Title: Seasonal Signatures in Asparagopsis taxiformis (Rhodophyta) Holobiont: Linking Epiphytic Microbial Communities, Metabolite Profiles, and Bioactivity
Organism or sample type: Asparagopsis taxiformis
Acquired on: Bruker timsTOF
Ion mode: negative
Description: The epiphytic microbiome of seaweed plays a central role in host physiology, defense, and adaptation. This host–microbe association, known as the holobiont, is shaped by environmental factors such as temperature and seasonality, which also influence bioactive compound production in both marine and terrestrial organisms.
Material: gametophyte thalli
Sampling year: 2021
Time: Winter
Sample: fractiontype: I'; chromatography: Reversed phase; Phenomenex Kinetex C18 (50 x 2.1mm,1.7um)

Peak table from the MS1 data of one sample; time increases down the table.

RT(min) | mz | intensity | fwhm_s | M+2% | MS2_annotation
0.46 | 124.9915 | 7.2e5 | 10 | 11 |
0.46 | 138.8752 | 1.0e5 | 9 | - |
0.46 | 182.9502 | 9.9e4 | 9 | - |
0.46 | 136.8776 | 7.4e4 | 9 | - |
0.46 | 174.9312 | 4.7e4 | 7 | - |
0.46 | 184.9471 | 3.5e4 | 9 | - |
0.46 | 258.9317 | 3.2e4 | 7 | - |
0.46 | 182.8250 | 3.0e4 | 9 | - |
0.46 | 176.9284 | 2.9e4 | 7 | - |
0.46 | 226.8997 | 2.4e4 | 9 | - |
0.46 | 228.8977 | 2.3e4 | 9 | - |
0.46 | 140.8726 | 2.3e4 | 7 | - |
0.46 | 316.8906 | 2.0e4 | 5 | - |
0.46 | 314.8934 | 2.0e4 | 5 | - |
0.46 | 232.8901 | 2.0e4 | 5 | - |
0.46 | 234.8872 | 1.9e4 | 5 | - |
0.46 | 152.8839 | 1.8e4 | 5 | - |
0.46 | 163.8966 | 1.8e4 | 7 | - |
0.46 | 150.8869 | 1.7e4 | 5 | - |
0.46 | 240.9091 | 1.6e4 | 5 | - |
0.46 | 180.8271 | 1.6e4 | 9 | - |
0.46 | 184.8230 | 1.6e4 | 7 | - |
0.46 | 322.9121 | 1.5e4 | 7 | - |
0.46 | 196.8339 | 1.4e4 | 5 | - |
0.46 | 209.9691 | 1.3e4 | 7 | - |
0.46 | 394.9737 | 1.2e4 | 7 | - |
0.46 | 242.9063 | 1.0e4 | 5 | - |
0.46 | 324.9098 | 9.7e3 | 7 | - |
0.46 | 436.9263 | 8.3e3 | 7 | - |
0.46 | 194.8361 | 8.2e3 | 5 | - |
0.46 | 128.0354 | 7.4e3 | 7 | - |
0.46 | 404.9865 | 6.8e3 | 7 | - |
0.46 | 286.8562 | 6.3e3 | 5 | - |
0.46 | 152.0024 | 4.8e3 | 10 | - |
0.46 | 330.9311 | 4.3e3 | 9 | - |
0.49 | 126.9050 | 2.3e6 | 7 | - |
0.49 | 253.0931 | 1.1e6 | 12 | 2 |
0.49 | 141.0169 | 9.2e5 | 9 | 1 |
0.49 | 289.0699 | 3.2e5 | 9 | 33 |
0.49 | 116.9725 | 3.1e5 | 7 | 34 |
0.49 | 223.0203 | 3.0e5 | 7 | - |
0.49 | 305.0234 | 2.0e5 | 7 | - |
0.49 | 381.0054 | 1.5e5 | 7 | - |
0.49 | 333.0195 | 1.4e5 | 9 | 99 |
0.49 | 198.9757 | 1.2e5 | 7 | - |
0.49 | 387.0265 | 1.2e5 | 7 | - |
0.49 | 280.9790 | 1.1e5 | 7 | - |
0.49 | 347.0286 | 9.1e4 | 7 | 66 |
0.49 | 206.9946 | 8.9e4 | 7 | - |
0.49 | 313.1145 | 8.8e4 | 10 | 3 | C11H21O10-
0.49 | 371.0730 | 7.8e4 | 7 | - |
0.49 | 160.9221 | 7.3e4 | 7 | - |
0.49 | 507.1934 | 7.3e4 | 9 | - | C18H35O16-
0.49 | 362.9820 | 7.3e4 | 7 | - |
0.49 | 162.9200 | 6.8e4 | 7 | - |
0.49 | 208.9083 | 5.5e4 | 6 | - |
0.49 | 256.9346 | 4.9e4 | 7 | - |
0.49 | 469.0294 | 4.8e4 | 6 | - |
0.49 | 392.9763 | 4.3e4 | 7 | - |
0.49 | 200.9728 | 4.2e4 | 7 | - |
0.49 | 338.9377 | 4.0e4 | 7 | - |
0.49 | 282.9764 | 3.5e4 | 7 | - |
0.49 | 395.1173 | 3.5e4 | 7 | - |
0.49 | 390.9780 | 3.4e4 | 7 | - |
0.49 | 551.0329 | 3.3e4 | 6 | - |
0.49 | 373.0702 | 2.8e4 | 6 | - |
0.49 | 209.0045 | 2.8e4 | 9 | - |
0.49 | 371.0016 | 2.7e4 | 7 | - |
0.49 | 143.9916 | 2.7e4 | 6 | - |
0.49 | 106.9809 | 2.6e4 | 10 | - |
0.49 | 119.9471 | 2.5e4 | 7 | - |
0.49 | 340.9348 | 2.5e4 | 7 | - |
0.49 | 291.0077 | 2.4e4 | 7 | - |
0.49 | 346.9567 | 2.3e4 | 7 | - |
0.49 | 264.9536 | 2.1e4 | 7 | - |
0.49 | 166.0179 | 1.9e4 | 9 | - |
0.49 | 243.0989 | 1.9e4 | 9 | - |
0.49 | 244.9231 | 1.9e4 | 7 | - |
0.49 | 242.9248 | 1.8e4 | 7 | - |
0.49 | 277.0063 | 1.8e4 | 10 | - |
0.49 | 453.0053 | 1.8e4 | 6 | - |
0.49 | 453.0758 | 1.6e4 | 6 | - |
0.49 | 373.0106 | 1.5e4 | 6 | - |
0.49 | 102.9570 | 1.5e4 | 9 | - |
0.49 | 299.0988 | 1.5e4 | 10 | - |
0.49 | 601.1293 | 1.5e4 | 7 | - |
0.49 | 589.1967 | 1.4e4 | 7 | - |
0.49 | 177.0341 | 1.4e4 | 7 | - |
0.49 | 379.0915 | 1.4e4 | 10 | - |
0.49 | 185.0070 | 1.3e4 | 7 | - |
0.49 | 184.9599 | 1.2e4 | 7 | - |
0.49 | 168.0337 | 1.2e4 | 10 | - |
0.49 | 429.0313 | 1.1e4 | 7 | - |
0.49 | 477.1206 | 1.1e4 | 6 | - |
0.49 | 290.9115 | 1.1e4 | 6 | - |
0.49 | 535.0096 | 1.1e4 | 6 | - |
0.49 | 113.0225 | 1.1e4 | 7 | - |
0.49 | 103.0037 | 1.0e4 | 9 | - |
0.49 | 351.0225 | 1.0e4 | 7 | - |
0.49 | 603.1267 | 9.9e3 | 7 | - |
0.49 | 210.0078 | 9.0e3 | 7 | - |
0.49 | 225.9941 | 8.5e3 | 7 | - |
0.49 | 647.0790 | 8.3e3 | 7 | - |
0.49 | 266.9515 | 8.1e3 | 7 | - |
0.49 | 455.0126 | 8.1e3 | 6 | - |
0.49 | 124.0075 | 7.5e3 | 9 | - |
0.49 | 212.0610 | 7.4e3 | 7 | - |
0.49 | 301.0576 | 7.3e3 | 9 | - |
0.49 | 210.0440 | 7.2e3 | 9 | - |
0.49 | 663.1086 | 7.1e3 | 7 | - |
0.49 | 325.1023 | 7.0e3 | 6 | - |
0.49 | 671.1994 | 6.8e3 | 7 | - |
0.49 | 179.0563 | 6.4e3 | 11 | - |
0.49 | 155.0020 | 6.1e3 | 12 | - |
0.49 | 192.9787 | 5.8e3 | 7 | - |
0.49 | 193.0721 | 5.2e3 | 11 | - |
0.49 | 639.0644 | 5.2e3 | 7 | - |
0.49 | 550.9493 | 5.1e3 | 7 | - |
0.49 | 533.0169 | 5.0e3 | 7 | - |
0.49 | 146.9064 | 4.6e3 | 7 | - |
0.49 | 152.0389 | 4.6e3 | 9 | - |
0.49 | 180.0336 | 4.5e3 | 7 | - |
0.49 | 149.0458 | 4.3e3 | 9 | - |
0.49 | 632.9520 | 4.2e3 | 7 | - |
0.49 | 122.9759 | 4.0e3 | 12 | - |
0.49 | 320.9717 | 3.9e3 | 8 | - |
0.49 | 149.0722 | 3.5e3 | 9 | - |
0.49 | 110.9758 | 3.3e3 | 9 | - |
0.52 | 172.8431 | 9.5e4 | 7 | - |
0.52 | 335.0963 | 6.7e4 | 9 | - | C11H20NaO10-
0.52 | 218.8313 | 5.1e4 | 7 | - |
0.52 | 170.8451 | 4.8e4 | 7 | - |
0.52 | 174.8410 | 4.5e4 | 7 | - |
0.52 | 216.8330 | 4.2e4 | 7 | - |
0.52 | 220.8292 | 3.3e4 | 5 | - |
0.52 | 417.0991 | 2.8e4 | 8 | - |
0.52 | 121.0295 | 2.7e4 | 7 | - |
0.52 | 214.8351 | 2.4e4 | 7 | - |
0.52 | 499.1025 | 2.3e4 | 7 | - |
0.52 | 264.8192 | 1.8e4 | 7 | - |
0.52 | 240.0912 | 1.8e4 | 5 | - |
0.52 | 262.8215 | 1.8e4 | 7 | - |
0.52 | 475.0578 | 1.5e4 | 7 | - |
0.52 | 581.1058 | 1.4e4 | 7 | - |
0.52 | 266.8175 | 1.4e4 | 5 | - |
0.52 | 393.0546 | 1.4e4 | 8 | - |
0.52 | 312.9217 | 1.4e4 | 5 | - |
0.52 | 156.0066 | 1.2e4 | 5 | - |
0.52 | 565.1521 | 1.1e4 | 7 | - |
0.52 | 129.0556 | 1.1e4 | 7 | - |
0.52 | 410.9875 | 1.0e4 | 9 | - |
0.52 | 557.0614 | 1.0e4 | 7 | - |
0.52 | 386.9432 | 8.1e3 | 8 | - |
0.52 | 492.9904 | 8.0e3 | 7 | - |
0.52 | 119.0350 | 7.3e3 | 11 | - |
0.52 | 345.0155 | 6.9e3 | 8 | - |
0.52 | 287.1402 | 6.7e3 | 6 | - |
0.52 | 468.9439 | 6.6e3 | 7 | - |
0.52 | 215.0207 | 6.4e3 | 9 | - |
0.52 | 521.0841 | 6.4e3 | 8 | - |
0.52 | 451.0134 | 6.3e3 | 8 | - |
0.52 | 470.9356 | 6.2e3 | 5 | - |
0.52 | 477.0551 | 6.1e3 | 7 | - |
0.52 | 497.0390 | 5.7e3 | 6 | - |
0.52 | 263.0130 | 5.5e3 | 8 | - |
0.52 | 395.0520 | 5.4e3 | 8 | - |
0.52 | 647.1556 | 5.4e3 | 7 | - |
0.52 | 310.9802 | 5.3e3 | 8 | - |
0.52 | 101.0608 | 4.9e3 | 5 | - |
0.52 | 483.0762 | 4.8e3 | 6 | - |
0.52 | 567.1505 | 4.4e3 | 7 | - |
0.52 | 101.0244 | 4.2e3 | 11 | - |
0.52 | 286.9356 | 4.0e3 | 8 | - |
0.52 | 402.9860 | 3.6e3 | 6 | - |
0.52 | 176.9838 | 3.5e3 | 11 | - |
0.52 | 444.9016 | 3.5e3 | 7 | - |
0.56 | 311.0519 | 4.5e4 | 8 | 32 |
0.56 | 439.0812 | 1.0e4 | 8 | - |
0.56 | 146.9731 | 8.9e3 | 11 | - |
0.56 | 401.0734 | 7.7e3 | 8 | - |
0.56 | 355.0017 | 7.3e3 | 8 | - |
0.56 | 369.0106 | 7.0e3 | 8 | - |
0.56 | 356.9989 | 7.0e3 | 8 | - |
0.56 | 328.9850 | 6.8e3 | 9 | - |
0.56 | 181.0095 | 6.3e3 | 11 | - |
0.56 | 304.9402 | 5.1e3 | 8 | - |
0.56 | 228.9767 | 5.0e3 | 9 | - |
0.56 | 459.0321 | 4.9e3 | 6 | - |
0.56 | 222.9371 | 4.5e3 | 6 | - |
0.56 | 321.0809 | 4.5e3 | 10 | - |
0.56 | 362.8985 | 3.6e3 | 6 | - |
0.56 | 280.8960 | 3.4e3 | 6 | - |
0.58 | 357.0781 | 6.8e3 | 9 | - |
0.60 | 275.0750 | 1.6e4 | 10 | - |
0.60 | 246.9813 | 8.7e3 | 7 | - |
0.60 | 204.9709 | 3.3e3 | 6 | - |
0.60 | 286.9741 | 3.0e3 | 5 | - |
0.62 | 297.0569 | 3.4e3 | 17 | - |
0.64 | 380.7142 | 4.2e3 | 13 | - |
0.64 | 188.9054 | 3.1e3 | 12 | - |
0.67 | 134.8946 | 5.9e3 | 11 | - |
0.76 | 334.8964 | 5.5e3 | 25 | - |
0.76 | 294.9042 | 4.5e3 | 27 | - |
0.78 | 400.8681 | 5.2e3 | 17 | - |
0.80 | 312.9148 | 3.3e3 | 23 | - |
0.94 | 195.9060 | 3.0e3 | 275 | - |
0.96 | 194.9060 | 1.5e4 | 347 | - |
1.42 | 201.0257 | 5.6e3 | 56 | - |
3.91 | 222.9151 | 4.6e3 | 282 | - |
4.16 | 394.8511 | 3.6e3 | 115 | - |
4.32 | 420.1872 | 3.5e3 | 8 | - |
4.35 | 328.8801 | 3.9e3 | 191 | - |
4.56 | 144.9755 | 3.9e3 | 124 | - |
4.66 | 143.1077 | 3.7e3 | 9 | - |
4.71 | 426.7509 | 9.0e3 | 11 | - |
4.71 | 424.7529 | 5.5e3 | 11 | - |
4.71 | 428.7493 | 4.6e3 | 11 | - |
4.73 | 539.3076 | 3.7e3 | 8 | - |
4.78 | 242.1763 | 7.3e3 | 9 | - |
4.80 | 583.3342 | 3.0e3 | 7 | - |
4.81 | 157.1235 | 5.2e3 | 9 | - |
4.98 | 236.0961 | 3.9e3 | 8 | - |
5.05 | 181.1347 | 1.6e5 | 8 | - |
5.19 | 329.2336 | 8.5e3 | 19 | - |
5.27 | 221.0673 | 4.6e3 | 29 | - |
5.28 | 240.0790 | 4.7e3 | 32 | - |
5.38 | 239.0778 | 2.8e4 | 32 | - |
5.40 | 440.1819 | 7.6e3 | 10 | - |
5.40 | 261.0598 | 5.3e3 | 30 | - |
5.42 | 418.1997 | 1.2e5 | 9 | 4 |
5.42 | 480.1740 | 3.6e3 | 9 | - |
5.44 | 157.1234 | 1.2e4 | 7 | - |
5.49 | 293.1761 | 1.3e5 | 6 | 2 | C17H25O4-
5.49 | 236.1056 | 4.2e4 | 6 | - |
5.49 | 221.1546 | 2.3e4 | 6 | - |
5.49 | 220.1471 | 1.2e4 | 6 | - |
5.49 | 315.1580 | 7.8e3 | 6 | - |
5.49 | 355.1504 | 4.3e3 | 6 | - |
5.49 | 461.1149 | 3.0e3 | 5 | - |
5.53 | 329.2339 | 6.7e3 | 9 | - |
5.55 | 309.1711 | 6.2e3 | 14 | - |
5.57 | 277.1811 | 1.5e4 | 7 | - |
5.70 | 313.2388 | 3.1e3 | 11 | - |
5.74 | 312.9144 | 6.8e3 | 141 | - |
5.76 | 100.9857 | 4.8e3 | 166 | - |
5.81 | 219.1392 | 5.9e4 | 7 | - |
5.85 | 400.8681 | 9.7e3 | 127 | - |
5.89 | 334.8965 | 1.2e4 | 131 | - |
5.89 | 206.9501 | 1.1e4 | 159 | - |
5.89 | 440.8605 | 4.3e3 | 74 | - |
5.92 | 122.9676 | 7.4e3 | 161 | - |
5.99 | 401.1979 | 1.0e4 | 17 | - |
6.03 | 171.1389 | 1.7e4 | 7 | - |
6.03 | 379.2159 | 1.1e4 | 18 | - |
6.04 | 162.9601 | 3.4e3 | 128 | - |
6.12 | 270.2075 | 1.1e4 | 12 | - |
6.12 | 209.1549 | 3.2e3 | 9 | - |
6.16 | 277.1810 | 2.2e5 | 7 | 2 |
6.17 | 257.1758 | 3.6e3 | 7 | - |
6.23 | 228.9320 | 1.4e4 | 166 | - |
6.23 | 545.2521 | 6.4e3 | 21 | - |
6.23 | 206.1551 | 5.5e3 | 7 | - |
6.23 | 204.9133 | 3.3e3 | 148 | - |
6.27 | 116.9285 | 5.7e4 | 250 | - |
6.27 | 235.1214 | 3.0e4 | 6 | - |
6.27 | 221.1545 | 1.9e4 | 6 | - |
6.27 | 292.1917 | 1.3e4 | 6 | - | C17H26NO3-
6.27 | 294.9040 | 9.3e3 | 140 | - |
6.27 | 328.1684 | 3.1e3 | 5 | - |
6.29 | 117.9287 | 7.1e3 | 241 | - |
6.29 | 352.2125 | 3.8e3 | 5 | - |
6.31 | 140.9782 | 4.3e3 | 133 | - |
6.31 | 313.1810 | 3.7e3 | 6 | - |
6.31 | 114.9341 | 3.0e3 | 210 | - |
6.35 | 223.0285 | 6.9e3 | 7 | - |
6.35 | 239.0599 | 3.1e3 | 6 | - |
6.38 | 315.2541 | 1.3e4 | 7 | - |
6.38 | 350.8705 | 3.0e3 | 67 | - |
6.44 | 188.9394 | 2.1e4 | 175 | - |
6.44 | 453.2524 | 7.9e3 | 24 | - |
6.45 | 259.1915 | 1.4e4 | 35 | - |
6.52 | 575.2532 | 6.3e3 | 6 | - |
6.56 | 271.2278 | 2.9e3 | 23 | - |
6.58 | 559.2674 | 5.3e3 | 18 | - |
6.60 | 525.2825 | 3.6e3 | 5 | - |
6.62 | 277.1842 | 6.2e4 | 18 | - |
6.62 | 527.2528 | 5.0e4 | 7 | - |
6.62 | 549.2344 | 8.8e3 | 7 | - |
6.62 | 571.2167 | 5.8e3 | 7 | - |
6.62 | 385.1654 | 4.2e3 | 12 | - |
6.62 | 115.0403 | 3.4e3 | 8 | - |
6.62 | 611.2095 | 3.4e3 | 9 | - |
6.65 | 445.1864 | 4.5e4 | 7 | 6 |
6.65 | 265.1085 | 1.3e4 | 8 | - |
6.65 | 771.3380 | 1.3e4 | 7 | - |
6.65 | 544.9666 | 9.3e3 | 7 | - |
6.65 | 145.0506 | 8.0e3 | 8 | - |
6.65 | 425.1574 | 6.0e3 | 7 | - |
6.65 | 421.1415 | 4.9e3 | 9 | - |
6.65 | 485.0912 | 3.9e3 | 8 | - |
6.65 | 371.0723 | 3.4e3 | 6 | - |
6.68 | 297.1532 | 2.1e4 | 10 | - |
6.68 | 367.2160 | 6.6e3 | 11 | - |
6.70 | 265.1481 | 3.9e4 | 7 | - |
6.70 | 455.2421 | 2.9e3 | 8 | - |
6.72 | 317.1767 | 4.8e3 | 11 | - |
6.72 | 423.1403 | 4.8e3 | 17 | - |
6.72 | 334.2063 | 4.2e3 | 5 | - |
6.74 | 601.2684 | 4.7e3 | 7 | - |
6.76 | 337.2056 | 5.1e3 | 7 | - |
6.78 | 553.2689 | 1.0e4 | 8 | - |
6.78 | 269.2124 | 8.6e3 | 9 | - |
6.81 | 529.2571 | 1.0e5 | 7 | 5 | LPG 20:5, C26H43O9P [M-H]-
6.81 | 551.2387 | 1.3e4 | 7 | - |
6.81 | 573.2211 | 7.9e3 | 7 | - |
6.81 | 679.1852 | 3.6e3 | 7 | - |
6.81 | 711.1919 | 3.4e3 | 5 | - |
6.81 | 595.2033 | 3.1e3 | 5 | - |
6.83 | 687.1803 | 1.2e4 | 12 | - |
6.83 | 395.2439 | 9.4e3 | 5 | - |
6.83 | 269.1328 | 6.9e3 | 7 | - |
6.87 | 639.1806 | 3.1e3 | 6 | - |
6.89 | 594.9633 | 5.8e3 | 5 | - |
6.92 | 433.2595 | 7.1e3 | 8 | - |
6.92 | 305.1976 | 3.9e3 | 22 | - |
6.92 | 541.2868 | 3.5e3 | 7 | - |
6.94 | 311.1688 | 6.7e4 | 9 | 4 |
6.94 | 270.1407 | 2.6e4 | 8 | - |
6.94 | 563.2181 | 7.8e3 | 9 | 38 |
6.94 | 389.1884 | 5.7e3 | 7 | - |
6.94 | 351.1611 | 4.5e3 | 9 | - |
6.94 | 563.2692 | 4.1e3 | 8 | - |
6.94 | 271.1406 | 3.8e3 | 6 | - |
6.94 | 457.1251 | 3.6e3 | 9 | - |
6.96 | 351.2213 | 1.5e4 | 7 | - | C17H35O5S-
6.98 | 291.2001 | 8.4e4 | 19 | 5 |
6.98 | 309.1742 | 8.9e3 | 7 | - |
6.98 | 331.1929 | 6.6e3 | 15 | - |
6.98 | 437.1562 | 4.4e3 | 19 | - |
7.00 | 274.1813 | 5.7e3 | 9 | - |
7.03 | 199.1704 | 1.6e5 | 6 | - |
7.03 | 531.2726 | 6.5e3 | 8 | - |
7.08 | 481.2570 | 8.2e4 | 8 | - | LPG 16:1, C22H43O9P [M-H]-
7.08 | 297.2434 | 1.4e4 | 12 | - |
7.08 | 503.2394 | 7.7e3 | 8 | - |
7.08 | 525.2211 | 3.8e3 | 9 | - |
7.11 | 555.2843 | 4.8e5 | 7 | 8 |
7.11 | 277.1485 | 4.5e4 | 8 | - |
7.11 | 577.2664 | 4.2e4 | 9 | 8 |
7.11 | 599.2482 | 1.9e4 | 9 | - |
7.11 | 639.2410 | 9.1e3 | 9 | - |
7.11 | 637.2878 | 5.5e3 | 9 | - |
7.11 | 278.1481 | 4.7e3 | 8 | - |
7.11 | 705.2123 | 4.4e3 | 11 | - |
7.11 | 659.2685 | 4.0e3 | 9 | - |
7.11 | 655.2115 | 3.4e3 | 9 | - |
7.11 | 613.2432 | 3.4e3 | 9 | - |
7.13 | 353.2005 | 5.4e3 | 6 | - |
7.16 | 393.2313 | 4.7e3 | 10 | - |
7.18 | 483.2729 | 8.8e4 | 7 | 4 | LPG 16:0, C22H45O9P [M-H]-
7.18 | 325.1846 | 6.4e4 | 10 | 5 |
7.18 | 505.2548 | 1.1e4 | 7 | - |
7.18 | 471.1410 | 3.3e3 | 9 | - |
7.20 | 284.1566 | 2.8e4 | 8 | - |
7.20 | 362.2370 | 9.1e3 | 6 | - |
7.20 | 527.2365 | 5.6e3 | 6 | - |
7.23 | 293.1791 | 2.4e4 | 7 | - |
7.23 | 285.1564 | 3.8e3 | 7 | - |
7.23 | 591.3000 | 3.3e3 | 8 | - |
7.23 | 569.3187 | 3.2e3 | 7 | - |
7.25 | 305.2159 | 8.7e4 | 20 | 5 |
7.25 | 421.2267 | 7.0e4 | 7 | 6 |
7.25 | 345.2083 | 7.3e3 | 13 | - |
7.25 | 451.1727 | 4.2e3 | 11 | - |
7.25 | 531.3178 | 3.1e3 | 5 | - |
7.28 | 295.2283 | 1.3e4 | 12 | - |
7.28 | 443.2074 | 4.2e3 | 8 | - |
7.28 | 667.2121 | 3.2e3 | 7 | - |
7.30 | 509.2888 | 1.1e4 | 7 | - |
7.30 | 320.2350 | 1.1e4 | 21 | - |
7.30 | 359.2239 | 4.5e3 | 23 | - |
7.30 | 465.1875 | 3.0e3 | 21 | - |
7.36 | 287.2231 | 1.3e4 | 54 | - |
7.36 | 299.2595 | 8.7e3 | 22 | - |
7.36 | 294.9041 | 5.0e3 | 54 | - |
7.39 | 400.8682 | 3.5e3 | 49 | - |
7.41 | 225.1863 | 4.1e3 | 8 | - |
7.43 | 339.2001 | 5.5e4 | 9 | 6 |
7.43 | 379.1921 | 4.8e3 | 8 | - |
7.43 | 407.2303 | 3.7e3 | 16 | - |
7.43 | 485.1563 | 3.3e3 | 8 | - |
7.49 | 653.3015 | 4.6e3 | 6 | - |
7.51 | 653.3758 | 3.4e4 | 6 | 6 |
7.51 | 713.3967 | 2.0e4 | 6 | - |
7.51 | 697.3391 | 6.2e3 | 6 | - |
7.51 | 213.1861 | 5.3e3 | 7 | - |
7.51 | 537.3066 | 3.0e3 | 6 | - |
7.53 | 319.2315 | 5.7e4 | 21 | - |
7.53 | 675.3576 | 9.9e3 | 7 | - |
7.53 | 337.2060 | 6.8e3 | 6 | - |
